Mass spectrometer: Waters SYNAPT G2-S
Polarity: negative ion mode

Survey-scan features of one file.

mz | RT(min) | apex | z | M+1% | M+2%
309.172 | 7.40 | 4.8e2 | - | - | -
246.575 | 7.40 | 2.6e2 | - | - | -
306.918 | 7.40 | 1.9e2 | - | - | -
269.176 | 7.47 | 5.7e2 | - | - | -
471.257 | 7.47 | 4.9e2 | - | - | -
383.208 | 7.47 | 4.3e2 | - | - | -
479.263 | 7.47 | 3.7e2 | - | - | -
471.114 | 7.47 | 3.6e2 | - | - | -
371.207 | 7.53 | 7.2e2 | - | - | -
209.155 | 7.53 | 5.3e2 | - | - | -
279.160 | 7.53 | 2.9e2 | - | - | -
483.297 | 7.53 | 2.9e2 | - | - | -
351.183 | 7.53 | 2.1e2 | - | - | -
361.223 | 7.61 | 7.8e2 | - | - | -
381.229 | 7.61 | 6.1e2 | - | - | -
481.281 | 7.61 | 4.2e2 | - | - | -
509.231 | 7.67 | 8.0e2 | - | - | -
361.165 | 7.67 | 6.3e2 | - | - | -
197.155 | 7.67 | 4.2e2 | - | - | -
393.172 | 7.73 | 7.2e2 | - | - | -
409.184 | 7.73 | 2.6e2 | - | - | -
323.189 | 7.81 | 5.7e2 | - | - | -
192.929 | 7.81 | 5.2e2 | - | - | -
146.939 | 7.81 | 5.0e2 | - | - | -
190.928 | 7.81 | 4.4e2 | - | - | -
315.254 | 7.81 | 4.2e2 | - | - | -
183.012 | 7.81 | 3.1e2 | - | - | -
223.171 | 7.81 | 2.8e2 | - | - | -
187.943 | 7.81 | 2.6e2 | - | - | -
398.885 | 7.81 | 2.2e2 | - | - | -
387.200 | 7.81 | 2.0e2 | - | - | -
279.613 | 7.86 | 6.6e2 | - | - | -
239.586 | 7.86 | 3.5e2 | - | - | -
441.252 | 7.94 | 9.9e2 | - | - | -
385.223 | 7.94 | 3.4e2 | - | - | -
240.910 | 7.94 | 3.3e2 | - | - | -
166.911 | 7.94 | 2.7e2 | - | - | -
604.865 | 8.00 | 1.5e2 | - | - | -
399.238 | 8.00 | 1.5e2 | - | - | -
485.279 | 8.08 | 9.1e2 | 1 | 35 | -
266.151 | 8.08 | 4.5e2 | - | - | -
294.830 | 8.08 | 4.0e2 | - | - | -
231.932 | 8.08 | 2.2e2 | - | - | -
614.823 | 8.08 | 1.4e2 | - | - | -
289.121 | 8.14 | 5.7e2 | - | - | -
174.864 | 8.14 | 4.1e2 | - | - | -
196.905 | 8.14 | 2.5e2 | - | - | -
529.303 | 8.20 | 5.2e2 | - | - | -
269.131 | 8.20 | 4.9e2 | - | - | -
102.949 | 8.20 | 3.7e2 | - | - | -
395.247 | 8.20 | 2.9e2 | - | - | -
275.883 | 8.20 | 1.5e2 | - | - | -
411.235 | 8.27 | 5.8e2 | - | - | -
358.844 | 8.27 | 3.0e2 | - | - | -
117.170 | 8.27 | 2.0e2 | - | - | -
196.921 | 8.27 | 1.5e2 | - | - | -
435.205 | 8.33 | 7.4e2 | - | - | -
129.937 | 8.33 | 2.8e2 | - | - | -
176.859 | 8.33 | 1.7e2 | - | - | -
150.915 | 8.41 | 4.0e2 | - | - | -
187.941 | 8.47 | 4.2e2 | - | - | -
224.564 | 8.55 | 2.8e2 | - | - | -
194.923 | 8.55 | 2.3e2 | - | - | -
233.154 | 8.61 | 7.0e2 | - | - | -
279.162 | 8.61 | 4.6e2 | - | - | -
269.213 | 8.61 | 4.1e2 | - | - | -
367.214 | 8.61 | 3.9e2 | - | - | -
473.283 | 8.61 | 3.5e2 | - | - | -
468.894 | 8.61 | 2.6e2 | - | - | -
310.175 | 8.61 | 2.5e2 | - | - | -
118.933 | 8.66 | 3.4e2 | - | - | -
295.227 | 8.66 | 3.0e2 | - | - | -
148.919 | 8.66 | 2.4e2 | - | - | -
313.239 | 8.74 | 5.8e2 | - | - | -
146.924 | 8.74 | 3.2e2 | - | - | -
349.203 | 8.74 | 2.2e2 | - | - | -
309.174 | 8.80 | 6.3e2 | - | - | -
260.916 | 8.94 | 3.0e2 | - | - | -
421.225 | 8.94 | 2.1e2 | - | - | -
396.890 | 9.02 | 7.6e2 | - | - | -
398.888 | 9.02 | 4.5e2 | - | - | -
250.144 | 9.02 | 4.2e2 | - | - | -
328.903 | 9.07 | 8.9e2 | - | - | -
330.899 | 9.07 | 3.6e2 | - | - | -
600.853 | 9.07 | 2.2e2 | - | - | -
810.694 | 9.07 | 1.7e2 | - | - | -
407.187 | 9.13 | 5.6e2 | - | - | -
616.826 | 9.13 | 3.0e2 | - | - | -
411.239 | 9.21 | 2.7e2 | - | - | -
309.146 | 9.27 | 7.9e2 | - | - | -
321.209 | 9.27 | 3.9e2 | - | - | -
752.796 | 9.27 | 2.7e2 | - | - | -
848.672 | 9.27 | 2.1e2 | - | - | -
428.833 | 9.35 | 2.7e2 | - | - | -
510.786 | 9.35 | 2.7e2 | - | - | -
840.694 | 9.35 | 2.6e2 | - | - | -
768.773 | 9.35 | 2.5e2 | - | - | -
774.723 | 9.35 | 2.5e2 | - | - | -
632.793 | 9.35 | 2.4e2 | - | - | -
196.869 | 9.35 | 1.9e2 | - | - | -
298.155 | 9.35 | 1.8e2 | - | - | -
294.830 | 9.41 | 3.6e2 | - | - | -
772.707 | 9.41 | 2.2e2 | - | - | -
680.803 | 9.41 | 1.9e2 | - | - | -
684.810 | 9.41 | 1.8e2 | - | - | -
782.743 | 9.49 | 7.1e2 | - | - | -
199.851 | 9.49 | 6.1e2 | - | - | -
154.947 | 9.49 | 5.8e2 | - | - | -
834.758 | 9.49 | 5.7e2 | - | - | -
177.903 | 9.49 | 5.3e2 | - | - | -
682.810 | 9.49 | 3.5e2 | - | - | -
257.847 | 9.49 | 3.4e2 | - | - | -
303.200 | 9.49 | 3.4e2 | - | - | -
756.739 | 9.49 | 3.3e2 | - | - | -
258.916 | 9.49 | 3.2e2 | - | - | -
808.744 | 9.49 | 2.8e2 | - | - | -
484.792 | 9.49 | 2.7e2 | - | - | -
838.693 | 9.49 | 2.2e2 | - | - | -
436.785 | 9.49 | 2.0e2 | - | - | -
187.007 | 9.55 | 1.0e3 | - | - | -
256.846 | 9.55 | 9.9e2 | - | - | -
118.927 | 9.55 | 8.9e2 | - | - | -
478.847 | 9.55 | 8.9e2 | - | - | -
377.272 | 9.55 | 8.2e2 | - | - | -
714.755 | 9.55 | 8.2e2 | - | - | -
740.848 | 9.55 | 8.1e2 | - | - | -
195.906 | 9.55 | 5.6e2 | - | - | -
766.769 | 9.55 | 5.6e2 | - | - | -
172.991 | 9.55 | 5.0e2 | - | - | -
275.885 | 9.55 | 4.9e2 | - | - | -
272.883 | 9.55 | 4.8e2 | - | - | -
326.903 | 9.55 | 4.5e2 | - | - | -
217.853 | 9.55 | 4.5e2 | - | - | -
307.158 | 9.55 | 3.6e2 | - | - | -
176.895 | 9.55 | 3.3e2 | - | - | -
688.757 | 9.55 | 2.7e2 | - | - | -
368.796 | 9.55 | 2.6e2 | - | - | -
512.877 | 9.55 | 2.4e2 | - | - | -
344.874 | 9.55 | 1.9e2 | - | - | -
290.858 | 9.61 | 7.5e2 | - | - | -
646.767 | 9.61 | 6.8e2 | - | - | -
442.802 | 9.61 | 4.7e2 | - | - | -
332.843 | 9.61 | 4.5e2 | - | - | -
264.856 | 9.61 | 4.4e2 | - | - | -
394.890 | 9.61 | 4.4e2 | - | - | -
614.821 | 9.61 | 4.1e2 | - | - | -
400.832 | 9.61 | 3.4e2 | - | - | -
784.744 | 9.61 | 2.4e2 | - | - | -
187.942 | 9.61 | 1.8e2 | - | - | -
546.833 | 9.69 | 7.9e2 | - | - | -
698.780 | 9.69 | 6.5e2 | - | - | -
730.730 | 9.69 | 5.6e2 | - | - | -
656.883 | 9.69 | 5.5e2 | - | - | -
662.824 | 9.69 | 5.1e2 | - | - | -
808.832 | 9.69 | 4.8e2 | - | - | -
824.719 | 9.69 | 4.4e2 | - | - | -
338.760 | 9.69 | 4.1e2 | - | - | -
165.979 | 9.69 | 3.8e2 | - | - | -
790.762 | 9.69 | 3.7e2 | - | - | -
374.820 | 9.69 | 3.5e2 | - | - | -
620.762 | 9.69 | 3.3e2 | - | - | -
552.779 | 9.69 | 3.2e2 | - | - | -
348.818 | 9.69 | 3.1e2 | - | - | -
145.931 | 9.69 | 2.8e2 | - | - | -
836.720 | 9.69 | 2.5e2 | - | - | -
816.686 | 9.69 | 2.3e2 | - | - | -
358.846 | 9.75 | 8.9e2 | - | - | -
300.810 | 9.75 | 6.5e2 | - | - | -
630.795 | 9.75 | 6.5e2 | - | - | -
510.794 | 9.75 | 5.9e2 | - | - | -
594.750 | 9.75 | 4.7e2 | - | - | -
814.688 | 9.75 | 4.6e2 | - | - | -
100.925 | 9.75 | 4.3e2 | - | - | -
378.752 | 9.75 | 3.7e2 | - | - | -
596.840 | 9.75 | 3.3e2 | - | - | -
240.835 | 9.75 | 3.3e2 | - | - | -
746.693 | 9.75 | 3.2e2 | - | - | -
468.818 | 9.75 | 3.1e2 | - | - | -
233.973 | 9.75 | 3.0e2 | - | - | -
578.873 | 9.75 | 2.9e2 | - | - | -
564.804 | 9.75 | 2.6e2 | - | - | -
720.698 | 9.75 | 2.3e2 | - | - | -
165.042 | 9.75 | 2.1e2 | - | - | -
842.776 | 9.75 | 2.0e2 | - | - | -
432.195 | 9.83 | 8.6e2 | - | - | -
562.807 | 9.83 | 8.3e2 | - | - | -
578.779 | 9.83 | 6.4e2 | - | - | -
102.932 | 9.83 | 4.1e2 | - | - | -
223.840 | 9.83 | 3.5e2 | - | - | -
236.841 | 9.83 | 3.4e2 | - | - | -
842.696 | 9.83 | 3.4e2 | - | - | -
792.691 | 9.83 | 3.3e2 | - | - | -
416.807 | 9.83 | 2.8e2 | - | - | -
113.989 | 9.83 | 2.7e2 | - | - | -
778.730 | 9.83 | 2.7e2 | - | - | -
747.791 | 9.83 | 2.6e2 | - | - | -
716.758 | 9.83 | 2.5e2 | - | - | -
568.753 | 9.83 | 2.5e2 | - | - | -
207.898 | 9.83 | 2.5e2 | - | - | -
220.847 | 9.83 | 2.1e2 | - | - | -
